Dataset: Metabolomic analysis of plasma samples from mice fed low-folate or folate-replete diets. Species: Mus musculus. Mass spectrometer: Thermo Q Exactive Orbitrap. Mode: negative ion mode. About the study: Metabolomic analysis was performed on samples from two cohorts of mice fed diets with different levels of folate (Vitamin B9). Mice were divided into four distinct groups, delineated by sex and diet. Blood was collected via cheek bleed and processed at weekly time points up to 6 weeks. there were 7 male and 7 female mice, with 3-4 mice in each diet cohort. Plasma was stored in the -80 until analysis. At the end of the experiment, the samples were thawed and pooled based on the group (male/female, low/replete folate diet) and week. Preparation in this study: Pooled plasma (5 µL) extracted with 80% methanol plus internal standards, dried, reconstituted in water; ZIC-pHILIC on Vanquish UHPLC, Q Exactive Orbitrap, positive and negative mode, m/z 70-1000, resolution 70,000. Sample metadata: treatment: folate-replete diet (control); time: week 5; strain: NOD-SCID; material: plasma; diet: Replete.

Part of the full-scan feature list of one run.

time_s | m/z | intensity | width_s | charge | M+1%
551 | 99.045 | 5.0e4 | 28 | - | -
551 | 127.040 | 4.5e4 | 43 | - | -
551 | 300.113 | 4.3e4 | 29 | - | -
551 | 223.134 | 4.3e4 | 26 | - | -
551 | 260.058 | 4.2e4 | 12 | - | -
551 | 185.046 | 3.5e4 | 53 | - | -
551 | 206.047 | 3.3e4 | 13 | - | -
551 | 522.064 | 3.2e4 | 9 | - | -
551 | 179.002 | 3.2e4 | 7 | - | -
551 | 279.164 | 3.2e4 | 10 | - | -
551 | 78.967 | 3.1e4 | 9 | - | -
551 | 314.099 | 3.1e4 | 17 | - | -
551 | 239.093 | 3.1e4 | 20 | - | -
551 | 264.024 | 2.9e4 | 8 | - | -
552 | 302.137 | 2.0e5 | 13 | - | -
552 | 145.055 | 1.1e5 | 7 | - | -
552 | 437.989 | 8.8e4 | 16 | - | -
552 | 261.055 | 8.1e4 | 9 | - | -
552 | 549.057 | 6.2e4 | 16 | - | -
552 | 223.009 | 4.5e4 | 22 | - | -
552 | 244.119 | 4.3e4 | 26 | - | -
552 | 324.119 | 4.1e4 | 9 | - | -
552 | 231.099 | 4.1e4 | 22 | - | -
552 | 281.151 | 4.1e4 | 77 | - | -
552 | 396.167 | 3.7e4 | 28 | - | -
552 | 887.565 | 3.3e4 | 30 | - | -
553 | 367.082 | 2.2e5 | 12 | - | -
553 | 235.032 | 8.3e4 | 9 | - | -
553 | 215.057 | 6.5e4 | 79 | - | -
553 | 300.121 | 5.9e4 | 34 | - | -
553 | 356.088 | 5.7e4 | 6 | - | -
553 | 261.048 | 4.0e4 | 7 | - | -
553 | 84.009 | 3.9e4 | 45 | - | -
553 | 254.104 | 3.2e4 | 97 | - | -
553 | 242.104 | 3.1e4 | 38 | - | -
553 | 136.041 | 2.9e4 | 76 | - | -
555 | 221.801 | 1.6e5 | 49 | - | -
555 | 385.093 | 1.6e5 | 8 | - | -
555 | 108.013 | 1.5e5 | 9 | - | -
555 | 535.157 | 1.3e5 | 8 | - | -
555 | 307.115 | 1.2e5 | 10 | - | -
555 | 145.016 | 7.5e4 | 8 | - | -
555 | 145.051 | 6.8e4 | 8 | - | -
555 | 442.957 | 4.3e4 | 31 | - | -
555 | 92.022 | 3.9e4 | 112 | - | -
555 | 243.088 | 3.5e4 | 29 | - | -
555 | 227.104 | 3.5e4 | 10 | - | -
555 | 461.161 | 3.4e4 | 26 | - | -
555 | 116.080 | 3.0e4 | 33 | - | -
555 | 255.040 | 2.9e4 | 6 | - | -
555 | 153.067 | 2.5e4 | 19 | - | -
556 | 181.029 | 2.2e5 | 15 | - | -
556 | 238.109 | 1.4e5 | 98 | - | -
556 | 125.036 | 1.4e5 | 16 | - | -
556 | 227.066 | 1.3e5 | 9 | - | -
556 | 403.104 | 1.3e5 | 8 | - | -
556 | 288.076 | 1.2e5 | 8 | - | -
556 | 321.081 | 1.1e5 | 19 | - | -
556 | 213.050 | 1.1e5 | 9 | - | -
556 | 187.109 | 1.0e5 | 10 | - | -
556 | 265.148 | 9.2e4 | 34 | - | -
556 | 334.106 | 9.2e4 | 10 | - | -
556 | 322.114 | 8.5e4 | 9 | - | -
556 | 249.047 | 8.4e4 | 13 | - | -
556 | 136.992 | 6.5e4 | 44 | - | -
556 | 238.987 | 5.8e4 | 16 | - | -
556 | 227.093 | 5.5e4 | 24 | - | -
556 | 187.098 | 4.5e4 | 28 | - | -
556 | 187.073 | 4.4e4 | 10 | - | -
556 | 451.082 | 3.9e4 | 5 | - | -
556 | 331.126 | 3.7e4 | 10 | - | -
556 | 196.062 | 3.5e4 | 7 | - | -
556 | 137.987 | 3.5e4 | 68 | - | -
556 | 386.183 | 3.4e4 | 23 | - | -
556 | 227.053 | 3.1e4 | 13 | - | -
556 | 203.021 | 2.9e4 | 6 | - | -
557 | 146.059 | 2.3e5 | 12 | - | -
557 | 356.151 | 2.3e5 | 10 | 1 | 20
557 | 109.041 | 2.1e5 | 12 | - | -
557 | 357.078 | 1.1e5 | 6 | - | -
557 | 529.059 | 1.0e5 | 7 | - | -
557 | 329.088 | 1.0e5 | 8 | - | -
557 | 276.064 | 8.8e4 | 6 | - | -
557 | 459.170 | 6.4e4 | 6 | - | -
557 | 95.976 | 4.8e4 | 8 | - | -
557 | 336.100 | 4.8e4 | 20 | - | -
557 | 101.072 | 4.2e4 | 10 | - | -
557 | 373.052 | 4.0e4 | 6 | - | -
557 | 329.098 | 3.7e4 | 10 | - | -
557 | 269.213 | 3.4e4 | 21 | - | -
557 | 150.018 | 2.4e4 | 8 | - | -
558 | 397.005 | 1.8e5 | 10 | - | -
558 | 309.110 | 1.7e5 | 13 | - | -
558 | 481.165 | 1.5e5 | 7 | - | -
558 | 202.073 | 1.4e5 | 10 | - | -
558 | 225.796 | 1.2e5 | 60 | - | -
558 | 378.995 | 1.0e5 | 6 | - | -
558 | 503.147 | 9.2e4 | 7 | - | -
558 | 183.018 | 7.9e4 | 14 | - | -
558 | 281.978 | 3.9e4 | 6 | - | -
558 | 329.079 | 3.0e4 | 8 | - | -
558 | 260.078 | 2.9e4 | 7 | - | -
558 | 138.056 | 2.2e4 | 13 | - | -
559 | 382.049 | 2.1e5 | 10 | 1 | 11
559 | 286.061 | 8.9e4 | 7 | - | -
559 | 189.077 | 6.5e4 | 48 | - | -
559 | 231.088 | 5.8e4 | 21 | - | -
559 | 145.098 | 4.2e4 | 16 | - | -
559 | 310.903 | 4.0e4 | 7 | - | -
559 | 153.092 | 3.8e4 | 26 | - | -
559 | 145.124 | 2.8e4 | 105 | - | -
559 | 145.074 | 2.5e4 | 10 | - | -
560 | 79.957 | 2.5e5 | 6 | - | -
560 | 124.003 | 2.1e5 | 7 | - | -
560 | 460.111 | 1.7e5 | 8 | - | -
560 | 214.833 | 1.4e5 | 98 | - | -
560 | 207.037 | 1.1e5 | 15 | - | -
560 | 259.013 | 8.6e4 | 20 | - | -
560 | 124.001 | 8.0e4 | 7 | - | -
560 | 145.110 | 6.8e4 | 13 | - | -
560 | 438.116 | 4.4e4 | 8 | - | -
560 | 168.016 | 3.8e4 | 14 | - | -
560 | 201.020 | 3.7e4 | 12 | - | -
560 | 371.067 | 3.1e4 | 86 | - | -
560 | 94.978 | 3.0e4 | 14 | - | -
562 | 124.044 | 9.6e4 | 6 | - | -
562 | 308.033 | 8.7e4 | 10 | - | -
562 | 188.105 | 4.8e4 | 13 | - | -
562 | 270.077 | 3.7e4 | 7 | - | -
562 | 354.034 | 3.5e4 | 12 | - | -
562 | 164.072 | 3.2e4 | 16 | - | -
562 | 628.164 | 2.7e4 | 5 | - | -
562 | 140.036 | 2.4e4 | 22 | - | -
563 | 314.041 | 1.3e5 | 15 | - | -
563 | 482.093 | 9.2e4 | 15 | - | -
563 | 509.161 | 5.5e4 | 9 | - | -
563 | 203.057 | 5.2e4 | 25 | - | -
563 | 299.098 | 5.1e4 | 29 | - | -
563 | 455.030 | 4.4e4 | 8 | - | -
563 | 311.110 | 4.4e4 | 20 | - | -
563 | 508.005 | 4.0e4 | 13 | - | -
563 | 205.072 | 4.0e4 | 64 | - | -
563 | 408.045 | 3.8e4 | 13 | - | -
563 | 337.092 | 3.3e4 | 16 | - | -
563 | 529.159 | 3.3e4 | 10 | - | -
563 | 870.592 | 3.0e4 | 36 | - | -
563 | 131.072 | 2.8e4 | 21 | - | -
564 | 418.002 | 2.2e5 | 13 | - | -
564 | 439.056 | 2.0e5 | 8 | 1 | 13
564 | 486.023 | 7.9e4 | 10 | - | -
564 | 607.108 | 6.1e4 | 8 | - | -
564 | 206.011 | 5.9e4 | 20 | - | -
564 | 175.025 | 4.5e4 | 18 | - | -
564 | 586.054 | 4.3e4 | 9 | - | -
564 | 580.973 | 3.4e4 | 9 | - | -
564 | 330.015 | 3.3e4 | 8 | - | -
564 | 292.046 | 2.7e4 | 13 | - | -
565 | 286.978 | 1.6e5 | 14 | - | -
565 | 396.007 | 9.2e4 | 8 | - | -
565 | 565.000 | 9.0e4 | 12 | - | -
565 | 479.924 | 8.4e4 | 9 | - | -
565 | 175.062 | 6.4e4 | 80 | - | -
565 | 417.061 | 5.3e4 | 9 | - | -
565 | 95.025 | 5.1e4 | 29 | - | -
565 | 419.997 | 3.8e4 | 9 | - | -
565 | 172.993 | 3.5e4 | 34 | - | -
565 | 241.218 | 3.4e4 | 15 | - | -
565 | 235.122 | 2.8e4 | 9 | - | -
565 | 461.039 | 2.8e4 | 13 | - | -
565 | 167.055 | 2.4e4 | 12 | - | -
566 | 521.034 | 1.2e5 | 8 | - | -
566 | 543.017 | 7.9e4 | 13 | - | -
566 | 218.067 | 6.6e4 | 12 | - | -
566 | 124.016 | 5.8e4 | 9 | - | -
566 | 216.831 | 5.5e4 | 49 | - | -
566 | 888.020 | 4.7e4 | 8 | - | -
566 | 123.993 | 4.3e4 | 14 | - | -
566 | 544.101 | 3.9e4 | 9 | - | -
566 | 400.951 | 3.7e4 | 13 | - | -
566 | 411.984 | 3.2e4 | 7 | - | -
566 | 163.988 | 3.2e4 | 9 | - | -
566 | 738.139 | 3.0e4 | 7 | - | -
566 | 150.056 | 2.6e4 | 21 | - | -
566 | 585.127 | 2.5e4 | 7 | - | -
567 | 124.012 | 2.5e5 | 14 | 1 | 13
567 | 125.005 | 1.5e5 | 19 | - | -
567 | 123.971 | 1.2e5 | 12 | - | -
567 | 499.052 | 1.0e5 | 9 | - | -
567 | 648.078 | 5.9e4 | 7 | - | -
567 | 357.940 | 5.0e4 | 25 | - | -
567 | 217.072 | 4.8e4 | 193 | - | -
567 | 591.140 | 4.8e4 | 9 | - | -
567 | 629.093 | 3.6e4 | 12 | - | -
567 | 185.119 | 3.1e4 | 89 | - | -
567 | 396.019 | 2.9e4 | 9 | - | -
567 | 418.961 | 2.8e4 | 7 | - | -
567 | 285.135 | 2.8e4 | 51 | - | -
567 | 821.578 | 2.7e4 | 35 | - | -
569 | 404.106 | 1.8e5 | 14 | 1 | 13
569 | 488.107 | 1.4e5 | 13 | 1 | 20
569 | 299.970 | 9.8e4 | 18 | - | -
569 | 760.122 | 4.3e4 | 9 | - | -
569 | 251.018 | 4.2e4 | 12 | - | -
569 | 683.230 | 2.9e4 | 6 | - | -
569 | 111.045 | 2.9e4 | 74 | - | -
569 | 245.013 | 2.9e4 | 11 | - | -
569 | 300.040 | 2.8e4 | 5 | - | -
569 | 135.971 | 2.7e4 | 13 | - | -
569 | 211.135 | 2.3e4 | 31 | - | -
570 | 401.947 | 1.4e5 | 14 | 1 | 27
570 | 473.164 | 1.4e5 | 11 | - | -
570 | 212.835 | 1.3e5 | 101 | - | -
570 | 613.124 | 1.1e5 | 11 | 1 | 31
570 | 298.973 | 1.0e5 | 18 | - | -
570 | 168.051 | 1.0e5 | 32 | - | -
570 | 305.012 | 5.3e4 | 16 | - | -
570 | 425.040 | 4.3e4 | 7 | - | -
570 | 257.078 | 4.2e4 | 12 | - | -
570 | 227.794 | 3.7e4 | 55 | - | -
570 | 289.003 | 3.2e4 | 7 | - | -
570 | 305.075 | 2.9e4 | 14 | - | -
570 | 558.990 | 2.9e4 | 6 | - | -
570 | 510.088 | 2.8e4 | 9 | - | -
570 | 139.077 | 2.8e4 | 9 | - | -
570 | 219.088 | 2.7e4 | 25 | - | -
570 | 385.074 | 2.7e4 | 8 | - | -
570 | 457.994 | 2.6e4 | 6 | - | -
570 | 353.008 | 2.2e4 | 6 | - | -
570 | 496.179 | 2.1e4 | 6 | - | -
571 | 310.997 | 7.8e4 | 13 | - | -
571 | 116.935 | 5.4e4 | 165 | - | -
571 | 376.969 | 4.9e4 | 9 | - | -
571 | 303.234 | 4.3e4 | 109 | - | -
571 | 88.004 | 3.7e4 | 83 | - | -
571 | 300.025 | 3.7e4 | 11 | - | -
571 | 481.124 | 3.3e4 | 14 | - | -
571 | 433.976 | 3.3e4 | 13 | - | -
571 | 247.983 | 2.9e4 | 16 | - | -
572 | 363.092 | 2.0e5 | 13 | 1 | 21
572 | 113.036 | 1.5e5 | 19 | - | -
572 | 284.268 | 3.8e4 | 108 | - | -
572 | 267.073 | 3.6e4 | 26 | - | -
572 | 548.944 | 3.0e4 | 12 | - | -
572 | 221.082 | 2.6e4 | 66 | - | -
572 | 297.244 | 2.4e4 | 11 | - | -
572 | 172.143 | 2.2e4 | 11 | - | -
573 | 278.043 | 1.7e5 | 15 | - | -
573 | 164.000 | 1.5e5 | 19 | - | -
573 | 453.928 | 1.4e5 | 18 | 1 | 26
573 | 313.052 | 9.5e4 | 12 | - | -
573 | 419.958 | 9.4e4 | 16 | - | -
573 | 243.018 | 5.0e4 | 9 | - | -
573 | 218.011 | 4.5e4 | 19 | - | -
573 | 153.029 | 4.4e4 | 21 | - | -
573 | 405.919 | 4.2e4 | 19 | - | -
573 | 301.060 | 3.8e4 | 22 | - | -
573 | 150.002 | 2.9e4 | 12 | - | -
574 | 329.125 | 8.4e4 | 80 | - | -
574 | 269.965 | 7.4e4 | 14 | - | -
574 | 293.082 | 3.8e4 | 12 | - | -
574 | 353.045 | 2.8e4 | 8 | - | -
574 | 282.034 | 2.7e4 | 9 | - | -
574 | 250.948 | 2.2e4 | 12 | - | -
574 | 161.010 | 2.1e4 | 6 | - | -
576 | 202.120 | 5.5e4 | 11 | - | -
576 | 483.896 | 3.9e4 | 12 | - | -
576 | 435.918 | 3.1e4 | 26 | - | -
576 | 285.939 | 2.5e4 | 12 | - | -
576 | 194.083 | 2.5e4 | 13 | - | -
576 | 241.978 | 2.2e4 | 9 | - | -
577 | 145.051 | 1.5e5 | 12 | - | -
577 | 222.044 | 1.4e5 | 12 | - | -
577 | 193.036 | 5.1e4 | 29 | - | -
577 | 319.955 | 4.0e4 | 15 | - | -
577 | 265.020 | 3.5e4 | 9 | - | -
577 | 335.937 | 3.3e4 | 13 | - | -
577 | 177.093 | 2.9e4 | 21 | - | -
577 | 342.135 | 2.8e4 | 22 | - | -
577 | 382.990 | 2.4e4 | 11 | - | -
577 | 221.119 | 2.2e4 | 152 | - | -
577 | 152.972 | 2.2e4 | 11 | - | -
578 | 170.046 | 3.7e4 | 26 | - | -
579 | 225.100 | 1.3e5 | 12 | - | -
579 | 144.067 | 4.8e4 | 12 | - | -
579 | 280.980 | 3.4e4 | 13 | - | -
579 | 243.088 | 3.0e4 | 69 | - | -
579 | 134.046 | 2.6e4 | 7 | - | -
580 | 312.012 | 4.0e4 | 13 | - | -
582 | 324.095 | 2.1e5 | 12 | 1 | 15
582 | 86.025 | 5.0e4 | 21 | - | -
583 | 239.066 | 6.7e4 | 11 | - | -
583 | 897.913 | 4.9e4 | 19 | 2 | 60
583 | 166.030 | 4.2e4 | 8 | - | -
583 | 94.984 | 3.9e4 | 14 | - | -
583 | 243.063 | 3.3e4 | 13 | - | -
583 | 380.863 | 3.1e4 | 13 | - | -
583 | 461.161 | 2.4e4 | 51 | - | -
584 | 284.099 | 1.9e5 | 12 | - | -
584 | 272.087 | 1.2e5 | 9 | - | -
584 | 896.911 | 1.1e5 | 13 | 2 | 90
584 | 204.052 | 4.8e4 | 11 | - | -
584 | 199.073 | 4.6e4 | 12 | - | -
584 | 161.057 | 3.1e4 | 12 | - | -
584 | 436.859 | 2.6e4 | 15 | - | -
584 | 181.062 | 2.5e4 | 24 | - | -
584 | 164.072 | 2.5e4 | 15 | - | -
584 | 357.885 | 2.4e4 | 19 | - | -
584 | 235.122 | 2.1e4 | 12 | - | -
585 | 146.046 | 1.6e5 | 4 | - | -
585 | 265.084 | 7.0e4 | 12 | - | -
585 | 329.031 | 5.7e4 | 12 | - | -
585 | 260.918 | 3.1e4 | 22 | - | -
585 | 261.073 | 3.0e4 | 11 | - | -
585 | 398.874 | 2.7e4 | 15 | - | -
585 | 307.116 | 2.5e4 | 11 | - | -
585 | 255.040 | 2.4e4 | 9 | - | -
585 | 208.010 | 2.2e4 | 9 | - | -
586 | 231.982 | 8.3e4 | 11 | - | -
586 | 446.153 | 7.7e4 | 12 | - | -
586 | 279.000 | 7.5e4 | 9 | - | -
586 | 288.106 | 4.0e4 | 8 | - | -
586 | 238.040 | 3.9e4 | 8 | - | -
586 | 315.124 | 3.5e4 | 9 | - | -
586 | 145.992 | 3.4e4 | 13 | - | -
586 | 258.071 | 3.3e4 | 13 | - | -
586 | 281.087 | 3.1e4 | 9 | - | -
586 | 247.956 | 3.1e4 | 6 | - | -
586 | 134.048 | 2.9e4 | 8 | - | -
586 | 268.902 | 2.7e4 | 58 | - | -
586 | 275.024 | 2.7e4 | 6 | - | -
586 | 380.907 | 2.6e4 | 75 | - | -
586 | 126.018 | 2.1e4 | 13 | - | -
586 | 149.061 | 2.1e4 | 28 | - | -
588 | 355.979 | 2.3e5 | 11 | 1 | 15
588 | 235.068 | 1.6e5 | 9 | - | -
588 | 251.032 | 1.4e5 | 13 | - | -
588 | 74.025 | 1.4e5 | 13 | - | -
588 | 337.968 | 1.1e5 | 12 | - | -
588 | 144.028 | 1.0e5 | 11 | - | -
588 | 182.013 | 6.4e4 | 11 | - | -
588 | 279.998 | 5.9e4 | 9 | - | -
588 | 271.975 | 4.0e4 | 9 | - | -
588 | 219.993 | 3.4e4 | 12 | - | -
588 | 208.098 | 2.9e4 | 101 | - | -
588 | 184.008 | 2.7e4 | 8 | - | -
588 | 72.009 | 2.5e4 | 9 | - | -
588 | 241.145 | 2.4e4 | 78 | - | -
588 | 371.870 | 2.1e4 | 7 | - | -
589 | 166.018 | 2.0e5 | 11 | 1 | 15
589 | 235.954 | 4.5e4 | 46 | - | -
589 | 253.042 | 3.4e4 | 5 | - | -
589 | 199.955 | 2.8e4 | 164 | - | -
589 | 299.983 | 2.4e4 | 12 | - | -
589 | 287.912 | 2.3e4 | 14 | - | -
589 | 308.043 | 2.2e4 | 11 | - | -
590 | 282.008 | 1.4e5 | 12 | - | -
590 | 382.102 | 1.1e5 | 9 | - | -
590 | 309.081 | 7.5e4 | 36 | - | -
590 | 340.068 | 6.7e4 | 12 | - | -
590 | 207.831 | 6.4e4 | 105 | - | -
590 | 359.986 | 4.0e4 | 7 | - | -
590 | 144.016 | 3.3e4 | 9 | - | -
590 | 337.079 | 2.8e4 | 21 | - | -
590 | 597.601 | 2.8e4 | 9 | - | -
590 | 292.068 | 2.6e4 | 14 | - | -
590 | 140.036 | 2.3e4 | 17 | - | -
591 | 189.041 | 4.2e4 | 32 | - | -
591 | 280.006 | 2.9e4 | 14 | - | -
591 | 236.031 | 2.5e4 | 6 | - | -
591 | 293.043 | 2.2e4 | 7 | - | -
591 | 146.039 | 2.2e4 | 6 | - | -
592 | 488.163 | 4.4e4 | 12 | - | -
592 | 146.052 | 4.2e4 | 9 | - | -
593 | 301.114 | 1.6e5 | 9 | - | -
593 | 397.990 | 1.5e5 | 12 | 1 | 29
593 | 151.057 | 1.2e5 | 11 | - | -
593 | 404.003 | 7.5e4 | 11 | - | -
593 | 107.067 | 5.6e4 | 9 | - | -
593 | 214.035 | 4.7e4 | 11 | - | -
593 | 151.063 | 4.2e4 | 7 | - | -
593 | 315.082 | 3.8e4 | 8 | - | -
593 | 260.078 | 3.1e4 | 8 | - | -
593 | 305.121 | 3.0e4 | 11 | - | -
593 | 282.253 | 2.8e4 | 96 | - | -
593 | 78.967 | 2.5e4 | 218 | - | -
593 | 131.072 | 2.4e4 | 15 | - | -
593 | 133.046 | 2.3e4 | 8 | - | -
595 | 102.056 | 1.6e5 | 13 | - | -
595 | 129.033 | 9.8e4 | 11 | - | -
595 | 408.022 | 7.1e4 | 14 | - | -
595 | 208.021 | 7.0e4 | 13 | - | -
595 | 191.057 | 6.6e4 | 87 | - | -
595 | 321.096 | 4.6e4 | 6 | - | -
595 | 199.098 | 4.2e4 | 67 | - | -
595 | 326.026 | 3.9e4 | 12 | - | -
595 | 184.002 | 3.7e4 | 12 | - | -
595 | 357.135 | 3.3e4 | 6 | - | -
595 | 250.020 | 2.9e4 | 6 | - | -
595 | 239.093 | 2.6e4 | 62 | - | -
595 | 117.056 | 2.5e4 | 85 | - | -
